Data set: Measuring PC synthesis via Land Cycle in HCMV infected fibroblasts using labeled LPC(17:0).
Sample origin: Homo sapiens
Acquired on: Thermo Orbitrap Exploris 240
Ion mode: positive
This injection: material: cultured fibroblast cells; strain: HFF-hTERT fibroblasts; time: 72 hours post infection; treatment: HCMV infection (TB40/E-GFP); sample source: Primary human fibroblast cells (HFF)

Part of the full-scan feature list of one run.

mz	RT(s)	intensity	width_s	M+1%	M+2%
326.305	307	2.9e5	8	19	-
530.322	307	2.1e5	7	-	-
552.304	307	1.1e5	4	-	-
251.047	308	6.1e5	9	-	-
354.337	308	3.7e5	7	27	-
336.326	308	3.6e5	6	-	-
670.510	308	1.7e5	6	48	-
452.394	308	1.6e5	8	-	-
376.319	308	1.6e5	4	-	-
492.324	308	1.6e5	10	36	-
455.457	308	1.4e5	8	35	-
557.413	308	1.2e5	6	61	-
508.340	308	3.4e5	8	30	-
482.324	308	3.4e5	7	35	-
504.306	308	2.0e5	8	31	-
580.493	308	1.4e5	5	-	-
608.522	309	1.3e5	4	52	-
359.205	309	1.1e5	11	-	-
529.402	310	4.9e5	8	36	-
391.203	310	2.0e5	9	38	-
452.314	310	1.9e5	9	-	-
572.488	310	1.4e5	11	-	-
454.329	310	1.4e5	6	-	-
263.237	310	1.1e5	13	-	-
730.567	310	1.0e5	6	-	-
692.450	310	9.7e4	8	-	-
445.251	310	9.6e4	8	-	-
524.371	310	1.2e6	8	31	6
369.300	310	1.2e6	11	26	20
669.486	310	8.7e5	8	39	11
535.397	310	7.9e5	11	31	-
769.671	310	6.9e5	6	-	-
728.620	310	5.4e5	4	40	-
664.455	310	5.4e5	9	40	-
386.399	310	4.5e5	7	26	-
690.533	310	4.3e5	4	-	-
369.240	310	4.1e5	8	16	-
717.526	310	3.8e5	5	39	-
1024.838	310	3.4e5	3	-	-
713.585	310	2.9e5	3	43	-
356.352	310	2.5e5	7	-	-
626.483	310	2.1e5	5	41	-
742.636	310	2.0e5	4	-	-
367.321	310	1.8e5	7	-	-
716.529	310	1.6e5	5	-	-
755.655	310	1.5e5	4	-	-
796.664	310	1.5e5	7	-	-
413.307	310	1.3e5	5	-	-
679.473	310	1.2e5	11	-	-
440.284	310	1.1e5	8	-	-
395.226	310	1.0e5	54	-	-
438.244	310	9.2e4	8	-	-
614.535	311	9.7e5	10	36	-
357.281	311	8.2e5	7	22	-
397.273	311	7.7e5	7	21	-
709.539	311	7.5e5	6	38	13
685.577	311	6.9e5	4	-	-
756.652	311	6.9e5	4	46	11
415.237	311	5.9e5	8	22	-
422.273	311	3.1e5	8	-	-
421.254	311	2.9e5	7	-	-
423.395	311	2.6e5	9	31	-
483.224	311	2.6e5	8	25	-
441.280	311	2.4e5	8	25	-
651.536	311	2.4e5	4	-	-
356.284	311	2.3e5	7	-	-
396.277	311	2.2e5	7	-	-
708.543	311	2.2e5	6	-	-
397.331	311	2.1e5	14	-	-
421.309	311	2.0e5	9	-	-
600.520	311	1.8e5	8	-	-
712.570	311	1.8e5	5	-	-
727.550	311	1.7e5	6	35	-
753.547	311	1.6e5	6	-	-
271.263	311	1.5e5	7	-	-
402.248	311	1.5e5	9	-	-
707.502	311	1.5e5	4	-	-
356.297	311	1.2e5	7	-	-
415.358	311	1.2e5	7	-	-
395.237	311	1.2e5	6	-	-
727.624	311	1.2e5	4	-	-
417.318	311	1.1e5	7	-	-
401.288	311	1.0e5	7	-	-
513.387	311	9.6e4	4	-	-
550.446	311	9.1e4	7	-	-
373.311	312	7.0e5	7	-	-
348.311	312	6.3e5	7	21	-
423.269	312	6.0e5	8	22	-
496.376	312	3.0e5	6	-	-
437.218	312	2.4e5	8	27	-
418.314	312	2.0e5	6	-	-
393.278	312	1.7e5	8	33	-
387.326	312	1.7e5	6	-	-
273.221	312	1.6e5	12	-	-
489.225	312	1.4e5	71	-	-
582.457	312	1.4e5	5	-	-
371.101	312	1.3e5	6	-	-
551.212	312	1.0e5	8	-	-
355.252	312	1.0e5	6	-	-
411.225	312	9.8e4	8	-	-
388.323	312	6.1e5	6	29	-
713.511	312	4.0e5	6	44	-
378.266	312	2.9e5	9	-	-
680.450	312	1.9e5	6	35	-
693.536	312	1.7e5	5	-	-
865.674	312	1.7e5	6	39	-
433.408	312	1.6e5	7	-	-
833.241	312	1.5e5	13	-	-
247.242	312	1.1e5	8	-	-
491.374	312	1.1e5	4	-	-
546.354	312	1.1e5	9	47	-
472.417	312	1.1e5	7	-	-
489.240	312	9.5e4	6	-	-
813.500	312	9.1e4	5	-	-
416.354	313	5.4e5	6	23	-
221.226	313	2.8e5	6	-	-
745.514	313	2.6e5	6	58	-
505.206	313	2.2e5	8	-	-
712.515	313	1.4e5	4	-	-
550.386	313	1.4e5	8	43	-
424.134	313	1.3e5	19	-	-
401.244	313	8.0e5	9	-	-
273.091	313	4.1e5	9	23	-
634.538	313	1.8e5	4	48	-
642.515	313	1.7e5	6	43	-
343.169	313	1.5e5	11	-	-
735.537	313	1.3e5	6	-	-
417.285	313	1.3e5	5	-	-
502.409	313	1.1e5	5	-	-
500.448	313	1.0e5	7	-	-
432.405	314	6.5e5	8	-	-
285.221	314	4.6e5	7	-	-
458.401	314	4.3e5	8	26	-
704.486	314	2.4e5	8	44	-
598.489	314	2.4e5	5	33	-
340.394	314	1.4e5	6	-	-
416.373	314	1.2e5	5	-	-
586.504	314	1.2e5	12	-	-
538.431	314	1.1e5	4	-	-
690.471	314	1.1e5	14	-	-
457.405	314	1.1e5	8	-	-
563.551	314	1.1e5	4	-	-
341.269	314	9.9e4	13	-	-
297.279	314	9.3e4	5	-	-
376.313	314	9.3e4	4	-	-
304.261	315	2.3e5	8	28	-
400.248	315	1.9e5	9	-	-
461.287	317	1.8e5	6	32	-
314.305	317	1.7e5	8	-	-
534.356	317	1.7e5	8	37	-
483.270	317	1.2e5	9	-	-
556.338	317	1.1e5	6	-	-
365.232	317	1.0e5	7	-	-
554.463	318	2.0e5	6	31	-
325.271	318	1.6e5	6	-	-
439.305	318	1.5e5	8	-	-
515.356	318	1.1e5	6	29	-
303.289	318	1.0e6	6	19	-
374.291	318	2.0e5	6	25	-
696.482	320	1.6e5	6	36	-
479.298	320	1.1e5	6	30	-
281.245	320	3.6e5	6	17	-
678.471	320	2.4e5	10	-	-
522.355	320	2.0e5	9	-	-
379.282	320	1.6e5	9	23	-
426.131	320	1.5e5	23	-	-
703.508	320	1.1e5	5	76	-
544.338	320	1.1e5	9	-	-
413.324	321	8.1e5	6	24	3
391.342	321	3.7e5	6	27	-
510.437	321	1.5e5	5	36	-
408.368	321	1.0e5	6	41	-
357.300	321	1.0e5	11	29	-
303.232	321	9.8e4	6	-	-
681.495	322	1.7e5	4	61	-
602.390	322	9.0e4	6	36	-
543.418	322	8.4e5	8	29	5
659.482	322	2.5e5	5	59	-
538.387	322	1.7e5	8	38	-
381.337	322	9.2e4	7	-	-
383.313	324	1.3e5	6	27	-
410.472	324	3.9e5	5	30	-
637.468	324	3.1e5	4	70	-
445.400	324	1.7e5	4	25	-
466.410	324	1.0e5	5	-	-
429.089	324	9.8e4	18	-	-
487.447	325	9.4e5	5	34	-
390.173	325	5.4e5	14	19	96
408.309	325	2.4e5	5	22	-
473.431	325	2.0e5	4	36	-
660.359	325	1.7e5	5	35	-
356.327	325	1.4e5	5	28	-
378.309	325	1.4e5	6	18	-
355.284	325	1.2e5	6	-	-
722.497	325	1.2e5	7	46	-
606.469	325	1.1e5	4	67	-
615.455	325	3.6e5	4	72	-
283.263	325	3.4e5	16	-	-
345.300	325	2.6e5	6	20	-
372.313	325	2.3e5	5	18	-
